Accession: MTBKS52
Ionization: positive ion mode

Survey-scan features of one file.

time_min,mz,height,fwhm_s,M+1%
4.86,1293.223,3.1e1,4,-
4.86,211.125,2.7e1,5,-
4.87,1263.244,8.8e1,3,-
4.87,1564.187,6.6e1,3,-
4.87,782.101,1.5e1,3,-
4.88,1565.210,5.4e1,4,-
4.88,1596.186,5.0e1,4,-
4.88,769.940,1.9e1,3,-
4.89,794.113,6.5e1,3,-
4.89,798.086,4.3e1,4,-
4.89,785.126,3.8e1,5,-
4.89,649.032,3.7e1,4,-
4.89,413.039,3.6e1,4,-
4.90,793.131,7.8e1,4,-
4.90,130.968,4.3e1,4,-
4.90,946.214,3.4e1,4,62
4.90,525.115,2.8e1,2,-
4.90,915.036,1.5e1,3,-
4.91,625.126,4.5e1,4,-
4.91,565.112,1.8e1,3,-
4.92,851.193,7.8e1,3,-
4.92,156.966,1.6e1,2,-
4.93,467.213,1.8e1,3,-
4.94,433.053,5.7e1,3,-
4.94,389.124,2.4e1,3,-
4.95,225.073,5.5e1,4,-
4.95,712.185,5.0e1,4,33
4.95,111.026,3.6e1,5,-
4.95,141.962,3.2e1,11,-
4.95,186.959,2.7e1,8,-
4.96,581.110,7.2e1,3,-
4.96,158.002,3.0e1,8,-
4.96,401.130,2.0e1,5,-
4.96,410.189,1.7e1,3,-
4.97,567.135,7.7e1,5,-
4.97,182.188,6.0e1,4,-
4.97,177.053,2.6e1,4,-
4.98,557.141,2.8e1,5,-
4.98,757.123,1.5e1,5,-
4.99,672.131,7.2e1,3,-
4.99,158.007,3.1e1,7,-
5.00,700.126,6.1e1,3,-
5.00,624.236,3.2e1,7,-
5.00,102.019,1.7e1,10,-
5.01,547.117,2.0e1,5,-
5.02,510.197,8.3e1,3,-
5.02,594.238,2.1e1,3,-
5.03,209.149,9.0e1,4,-
5.03,493.099,5.5e1,4,-
5.03,565.113,4.5e1,3,-
5.03,566.109,1.8e1,2,-
5.03,711.212,1.7e1,4,-
5.03,449.077,1.6e1,4,-
5.04,701.130,5.0e1,6,-
5.06,331.068,6.0e1,4,19
5.06,130.970,4.8e1,18,-
5.06,589.146,4.8e1,3,-
5.06,130.014,1.5e1,7,-
5.07,131.088,1.6e1,3,-
5.10,442.203,7.7e1,3,-
5.10,163.058,5.0e1,4,-
5.10,401.138,3.2e1,3,-
5.10,331.058,2.0e1,3,-
5.11,463.129,6.4e1,3,-
5.11,103.043,2.2e1,3,-
5.11,177.056,1.9e1,4,-
5.12,594.234,3.7e1,6,-
5.12,763.129,3.5e1,4,-
5.12,158.001,3.1e1,7,-
5.12,169.979,1.5e1,7,-
5.13,569.152,6.2e1,3,-
5.13,552.215,3.6e1,4,-
5.14,186.953,3.0e1,8,-
5.14,551.138,1.6e1,5,-
5.15,802.159,7.7e1,3,-
5.16,141.963,3.6e1,5,-
5.17,588.280,7.5e1,2,-
5.18,799.111,7.5e1,5,50
5.18,336.169,4.6e1,2,-
5.19,477.253,7.0e1,4,-
5.19,297.207,5.7e1,3,-
5.20,495.258,3.1e1,2,-
5.22,209.152,4.2e1,3,-
5.23,401.140,4.8e1,5,-
5.23,801.170,3.7e1,4,-
5.23,463.095,3.6e1,3,-
5.23,263.961,3.5e1,3,-
5.23,550.227,1.7e1,6,-
5.24,123.046,2.8e1,3,-
5.25,111.025,3.2e1,7,-
5.26,787.167,2.2e1,5,-
5.27,428.183,1.8e1,3,-
5.28,592.021,5.6e1,4,-
5.29,588.044,8.3e1,5,-
5.29,1009.125,4.0e1,4,-
5.29,522.213,3.7e1,5,-
5.29,330.059,2.1e1,4,-
5.29,1007.163,4.1e1,5,-
5.29,633.034,2.6e1,4,-
5.30,526.088,1.6e1,5,-
